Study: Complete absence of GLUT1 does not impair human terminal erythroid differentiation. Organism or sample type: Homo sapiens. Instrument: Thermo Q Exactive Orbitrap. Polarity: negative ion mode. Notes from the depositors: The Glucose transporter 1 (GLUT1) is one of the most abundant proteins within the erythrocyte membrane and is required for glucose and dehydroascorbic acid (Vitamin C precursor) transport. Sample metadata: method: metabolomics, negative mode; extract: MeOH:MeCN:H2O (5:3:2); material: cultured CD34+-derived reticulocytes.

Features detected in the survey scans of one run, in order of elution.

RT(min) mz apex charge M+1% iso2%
1.25 298.047 1.6e3 - - -
1.25 144.974 1.4e3 - - -
1.25 216.928 1.4e3 - - -
1.25 116.078 1.3e3 - - -
1.25 276.908 1.2e3 - - -
1.26 149.060 1.7e3 - - -
1.27 78.917 2.6e3 - - -
1.27 194.876 2.5e3 - - -
1.27 294.904 2.2e3 - - -
1.28 597.099 1.8e3 - - -
1.28 186.953 1.6e3 - - -
1.28 116.070 1.6e3 - - -
1.28 290.924 1.5e3 - - -
1.29 581.140 1.7e3 - - -
1.29 88.986 1.4e3 - - -
1.30 91.020 9.4e3 - - -
1.30 211.039 2.2e3 - - -
1.30 147.019 1.7e3 - - -
1.30 236.892 1.4e3 - - -
1.30 134.942 1.2e3 - - -
1.31 155.001 3.2e3 - - -
1.31 96.008 2.1e3 - - -
1.31 252.925 2.1e3 - - -
1.31 667.142 1.9e3 - - -
1.31 803.106 1.8e3 - - -
1.31 221.958 1.7e3 - - -
1.31 112.003 1.4e3 - - -
1.31 213.055 1.7e3 - - -
1.31 262.907 1.2e3 - - -
1.31 206.949 1.1e3 - - -
1.32 132.980 7.5e3 - - -
1.32 236.861 2.0e3 - - -
1.32 308.916 2.0e3 - - -
1.32 115.002 1.9e3 - - -
1.33 242.873 1.8e3 - - -
1.33 198.961 1.2e3 - - -
1.34 114.933 1.3e4 - - -
1.34 91.028 2.0e3 - - -
1.34 284.268 1.8e3 - - -
1.34 655.160 1.7e3 - - -
1.34 110.035 1.6e3 - - -
1.34 184.985 1.4e3 - - -
1.35 93.033 2.1e3 - - -
1.35 346.056 1.3e3 - - -
1.36 238.870 3.4e3 - - -
1.36 310.935 2.3e3 - - -
1.36 201.113 1.4e3 - - -
1.37 129.003 3.1e3 - - -
1.37 145.031 1.9e3 - - -
1.37 817.158 1.1e3 - - -
1.37 118.931 2.0e3 - - -
1.37 597.099 1.6e3 - - -
1.37 162.939 1.3e3 - - -
1.38 178.902 4.1e3 - - -
1.38 186.113 2.0e3 - - -
1.38 730.179 1.6e3 - - -
1.38 198.953 1.4e3 - - -
1.38 141.070 1.3e3 - - -
1.39 240.946 1.4e3 - - -
1.40 137.023 2.7e4 1 9 -
1.40 132.981 9.8e3 - - -
1.41 91.020 1.2e4 - - -
1.41 78.917 4.5e3 - - -
1.41 80.915 4.0e3 - - -
1.41 146.996 3.0e3 - - -
1.41 171.026 2.4e3 - - -
1.41 182.988 2.1e3 - - -
1.41 192.911 2.0e3 - - -
1.41 216.054 1.8e3 - - -
1.41 231.175 1.5e3 - - -
1.41 144.953 1.5e3 - - -
1.41 163.039 1.3e3 - - -
1.41 180.922 1.3e3 - - -
1.41 254.926 1.2e3 - - -
1.42 199.097 1.9e3 - - -
1.42 177.859 1.8e3 - - -
1.42 128.979 1.7e3 - - -
1.42 286.974 1.7e3 - - -
1.42 97.039 1.7e3 - - -
1.42 127.050 1.6e3 - - -
1.42 118.040 1.5e3 - - -
1.42 227.165 1.4e3 - - -
1.42 581.140 1.8e3 - - -
1.43 126.904 1.6e3 - - -
1.43 236.870 1.6e3 - - -
1.44 168.910 2.5e3 - - -
1.44 264.926 1.4e3 - - -
1.44 173.997 1.4e3 - - -
1.44 324.914 1.1e3 - - -
1.45 162.933 4.5e3 - - -
1.45 197.004 2.1e3 - - -
1.45 120.895 1.8e3 - - -
1.45 248.914 1.6e3 - - -
1.45 178.858 1.5e3 - - -
1.45 167.070 1.4e3 - - -
1.45 159.981 1.4e3 - - -
1.45 178.887 1.3e3 - - -
1.46 96.975 2.5e3 - - -
1.46 125.023 1.6e3 - - -
1.46 250.145 1.5e3 - - -
1.46 182.967 1.5e3 - - -
1.47 236.887 2.0e3 - - -
1.47 162.930 1.2e3 - - -
1.47 196.895 1.1e3 - - -
1.48 118.926 5.8e3 - - -
1.48 99.018 2.9e3 - - -
1.48 213.055 2.4e3 - - -
1.48 597.100 1.9e3 - - -
1.48 80.915 1.7e3 - - -
1.48 416.842 1.7e3 - - -
1.48 164.977 1.6e3 - - -
1.48 156.996 1.6e3 - - -
1.48 246.930 1.3e3 - - -
1.48 118.965 1.1e4 - - -
1.48 192.066 3.4e3 - - -
1.48 228.030 1.4e3 - - -
1.49 164.894 6.1e3 - - -
1.49 84.027 4.6e3 - - -
1.49 234.872 2.6e3 - - -
1.49 171.026 1.4e3 - - -
1.49 300.953 1.1e3 - - -
1.50 239.871 2.2e3 - - -
1.50 655.159 2.1e3 - - -
1.50 268.924 1.9e3 - - -
1.50 198.931 1.4e3 - - -
1.51 135.893 1.6e4 - - -
1.51 132.922 4.2e3 - - -
1.51 449.043 2.2e3 - - -
1.51 165.018 2.1e3 - - -
1.51 152.970 1.7e3 - - -
1.51 212.916 1.5e3 - - -
1.52 136.890 4.4e4 - - -
1.52 134.972 9.2e3 - - -
1.52 152.885 4.6e3 - - -
1.52 208.061 4.3e3 - - -
1.52 156.942 2.5e3 - - -
1.52 264.887 1.6e3 - - -
1.52 115.002 1.4e3 - - -
1.52 221.121 1.4e3 - - -
1.52 114.055 1.3e3 - - -
1.53 108.936 1.9e3 - - -
1.54 96.976 3.0e3 - - -
1.54 194.981 2.8e3 - - -
1.54 210.931 1.8e3 - - -
1.54 119.034 1.7e3 - - -
1.54 132.867 1.6e3 - - -
1.54 174.860 1.5e3 - - -
1.54 184.937 1.4e3 - - -
1.54 181.071 1.3e3 - - -
1.54 141.054 1.2e3 - - -
1.54 180.957 2.1e3 - - -
1.54 130.050 2.0e3 - - -
1.54 135.920 1.2e3 - - -
1.55 90.970 8.8e3 - - -
1.55 132.899 7.7e3 - - -
1.55 138.889 2.4e3 - - -
1.55 150.909 2.1e3 - - -
1.55 196.943 1.8e3 - - -
1.55 236.861 1.5e3 - - -
1.55 172.885 1.4e3 - - -
1.56 177.859 1.5e3 - - -
1.56 123.979 1.4e3 - - -
1.56 212.849 1.4e3 - - -
1.57 150.888 1.4e4 - - -
1.57 117.003 8.0e3 - - -
1.57 118.898 6.4e3 - - -
1.57 286.974 2.2e3 - - -
1.57 305.197 1.9e3 - - -
1.57 186.876 1.4e3 - - -
1.58 236.992 3.9e3 - - -
1.58 238.095 2.5e3 - - -
1.58 134.023 1.9e3 - - -
1.58 126.055 1.8e3 - - -
1.58 190.975 1.7e3 - - -
1.58 184.991 1.6e3 - - -
1.58 178.858 1.6e3 - - -
1.58 671.099 1.4e3 - - -
1.58 250.898 1.1e3 - - -
1.59 84.989 2.9e4 - - -
1.59 116.971 2.2e4 - - -
1.59 114.933 1.7e4 - - -
1.59 159.014 1.3e4 1 13 16
1.59 132.980 1.1e4 - - -
1.59 137.891 7.2e3 - - -
1.59 180.965 3.9e3 - - -
1.59 203.990 3.7e3 - - -
1.59 259.073 3.6e3 - - -
1.59 125.034 2.4e3 - - -
1.59 224.973 2.3e3 - - -
1.59 222.915 2.2e3 - - -
1.59 80.915 2.1e3 - - -
1.59 178.965 1.9e3 - - -
1.59 156.998 1.8e3 - - -
1.59 196.935 1.7e3 - - -
1.59 269.013 1.5e3 - - -
1.59 178.977 1.4e3 - - -
1.59 180.939 1.4e3 - - -
1.59 231.175 1.3e3 - - -
1.59 227.002 1.3e3 - - -
1.59 175.994 1.1e3 - - -
1.60 221.121 1.9e3 - - -
1.60 94.925 1.6e3 - - -
1.60 280.957 1.5e3 - - -
1.61 87.007 1.5e4 - - -
1.61 114.987 4.9e3 - - -
1.61 92.024 3.1e3 - - -
1.61 210.958 2.9e3 - - -
1.61 242.979 2.5e3 - - -
1.61 168.951 1.7e3 - - -
1.61 200.969 1.5e3 - - -
1.61 350.870 1.5e3 - - -
1.62 84.989 3.4e4 - - -
1.62 74.992 4.3e3 - - -
1.62 210.921 3.4e3 - - -
1.62 238.954 2.6e3 - - -
1.62 141.018 2.5e3 - - -
1.62 252.925 2.3e3 - - -
1.62 284.268 2.1e3 - - -
1.62 305.079 2.0e3 - - -
1.62 107.024 1.7e3 - - -
1.62 90.934 1.5e3 - - -
1.62 172.141 1.5e3 - - -
1.63 115.919 2.2e4 - - -
1.63 198.970 2.3e3 - - -
1.63 597.099 2.2e3 - - -
1.63 316.968 1.5e3 - - -
1.64 201.025 2.7e4 - - -
1.64 222.976 9.2e3 - - -
1.64 220.960 8.8e3 - - -
1.64 236.971 6.2e3 - - -
1.64 228.964 4.1e3 - - -
1.64 266.941 2.9e3 - - -
1.64 224.938 2.5e3 - - -
1.64 91.920 2.1e3 - - -
1.64 803.106 1.9e3 - - -
1.64 120.923 1.7e3 - - -
1.64 305.197 1.7e3 - - -
1.64 508.121 1.6e3 - - -
1.64 86.992 1.5e3 - - -
1.64 178.965 1.5e3 - - -
1.65 202.987 4.6e4 - - -
1.65 146.960 4.0e4 - - -
1.65 144.998 2.6e4 - - -
1.65 102.987 7.3e3 - - -
1.65 106.927 6.2e3 - - -
1.65 72.007 5.7e3 - - -
1.65 86.023 4.3e3 - - -
1.65 180.859 3.1e3 - - -
1.65 212.986 2.6e3 - - -
1.65 82.028 2.5e3 - - -
1.65 244.963 2.5e3 - - -
1.65 300.953 2.4e3 - - -
1.65 113.034 2.4e3 - - -
1.65 156.066 2.3e3 - - -
1.65 97.039 1.9e3 - - -
1.65 162.939 1.8e3 - - -
1.65 241.181 1.7e3 - - -
1.65 213.055 1.7e3 - - -
1.65 150.961 1.2e3 - - -
1.66 214.948 3.0e3 - - -
1.66 124.039 2.7e3 - - -
1.66 270.975 2.5e3 - - -
1.66 683.173 2.4e3 - - -
1.66 640.129 2.3e3 - - -
1.66 163.060 2.1e3 - - -
1.66 141.070 2.1e3 - - -
1.66 118.931 2.1e3 - - -
1.66 224.032 1.6e3 - - -
1.66 138.928 1.2e3 - - -
1.66 187.009 5.4e4 - - -
1.66 217.002 2.4e4 - - -
1.66 189.007 8.0e3 - - -
1.66 130.086 3.1e3 - - -
1.66 667.141 1.9e3 - - -
1.66 223.977 1.9e3 - - -
1.66 286.937 1.7e3 - - -
1.67 158.977 6.7e4 1 14 -
1.67 234.975 1.6e4 - - -
1.67 208.960 1.1e4 - - -
1.67 261.088 8.1e3 - - -
1.67 68.013 6.4e3 - - -
1.67 117.054 5.6e3 - - -
1.67 132.867 4.0e3 - - -
1.67 235.973 3.8e3 - - -
1.67 99.018 2.3e3 - - -
1.67 118.929 2.2e3 - - -
1.68 391.151 2.4e4 - - -
1.68 106.040 1.0e4 - - -
1.68 381.107 8.6e3 - - -
1.68 176.949 7.7e3 - - -
1.68 176.969 5.2e3 - - -
1.68 91.029 3.5e3 - - -
1.68 746.138 2.6e3 - - -
1.68 213.076 2.6e3 - - -
1.68 111.044 2.4e3 - - -
1.68 96.008 2.3e3 - - -
1.68 140.985 2.2e3 - - -
1.68 172.022 2.1e3 - - -
1.68 83.049 2.0e3 - - -
1.69 187.097 6.0e4 - - -
1.69 330.071 5.1e4 - - -
1.69 327.096 4.6e4 - - -
1.69 329.055 3.8e4 - - -
1.69 283.049 3.5e4 - - -
1.69 116.049 2.1e4 - - -
1.69 271.070 1.7e4 - - -
1.69 375.051 1.6e4 - - -
1.69 145.086 1.3e4 - - -
1.69 351.035 1.1e4 - - -
1.69 217.108 1.1e4 - - -
1.69 116.034 8.8e3 - - -
1.69 74.023 8.7e3 - - -
1.69 165.018 8.5e3 - - -
1.69 238.912 8.4e3 - - -
1.69 210.077 7.8e3 - - -
1.69 215.092 7.0e3 - - -
1.69 158.089 5.1e3 - - -
1.69 273.134 4.8e3 - - -
1.69 162.930 3.8e3 - - -
1.69 259.119 3.4e3 - - -
1.69 91.930 2.3e3 - - -
1.70 178.050 6.3e4 - - -
1.70 238.072 4.5e4 - - -
1.70 183.102 2.2e4 - - -
1.70 227.092 2.0e4 - - -
1.70 114.987 6.0e3 - - -
1.71 306.076 5.5e4 1 10 -
1.71 231.123 4.8e4 - - -
1.71 215.128 2.9e4 - - -
1.71 255.114 2.0e4 - - -
1.71 229.134 1.3e4 - - -
1.71 243.124 1.1e4 - - -
1.71 287.150 9.6e3 - - -
1.71 225.113 9.0e3 - - -
1.71 429.019 7.5e3 - - -
1.71 305.140 6.8e3 - - -
1.71 138.055 6.0e3 - - -
1.71 271.155 5.5e3 - - -
1.71 198.040 4.1e3 - - -
1.71 92.928 4.0e3 - - -
1.71 328.058 3.8e3 - - -
1.71 208.061 7.1e4 - - -
1.71 164.071 5.7e4 - - -
1.71 167.107 5.3e4 - - -
1.71 157.086 4.9e4 - - -
1.71 183.004 4.2e4 - - -
1.71 333.092 3.7e4 - - -
1.71 160.976 3.3e4 - - -
1.71 214.144 2.9e4 - - -
1.71 159.102 2.2e4 - - -
1.71 297.171 2.0e4 - - -
1.71 213.113 1.6e4 - - -
1.71 237.113 1.3e4 - - -
1.71 233.121 1.2e4 - - -
1.71 166.050 1.2e4 - - -
1.71 199.097 1.1e4 - - -
1.71 168.019 9.3e3 - - -
1.71 179.070 9.0e3 - - -
1.71 257.139 8.2e3 - - -
1.71 329.114 7.8e3 - - -
1.71 208.939 6.8e3 - - -
1.71 129.003 6.6e3 - - -
1.71 149.936 6.5e3 - - -
1.71 150.988 6.5e3 - - -
1.71 241.108 6.0e3 - - -
1.71 165.055 5.7e3 - - -
1.71 285.171 5.0e3 - - -
1.71 194.924 5.0e3 - - -
1.71 181.086 4.2e3 - - -
1.71 102.932 4.1e3 - - -
1.71 139.111 4.0e3 - - -
1.72 187.009 3.9e4 1 17 -
1.72 229.144 3.7e4 - - -
1.72 211.097 3.7e4 - - -
1.72 191.107 3.3e4 - - -
1.72 227.128 3.0e4 - - -
1.72 130.982 2.9e4 1 17 -
1.72 193.099 2.9e4 - - -
1.72 160.938 2.5e4 - - -
1.72 301.166 1.4e4 - - -
1.72 146.922 1.3e4 - - -
1.72 127.111 1.2e4 - - -
1.72 192.928 1.0e4 - - -
1.72 168.102 9.7e3 - - -
1.72 269.139 9.7e3 - - -
1.72 101.059 8.8e3 - - -
1.72 255.123 8.5e3 - - -
1.72 240.981 8.3e3 - - -
1.72 106.927 5.5e3 - - -
1.72 299.150 4.4e3 - - -
1.72 193.926 4.2e3 - - -
1.72 209.118 4.2e3 - - -
1.72 146.996 4.0e3 - - -
1.72 123.007 3.3e3 - - -
1.72 221.957 2.8e3 - - -
1.73 197.020 5.3e4 - - -
1.73 173.117 5.0e4 - - -
1.73 225.007 4.6e4 - - -
1.73 239.129 1.7e4 - - -
1.73 206.944 1.6e4 - - -
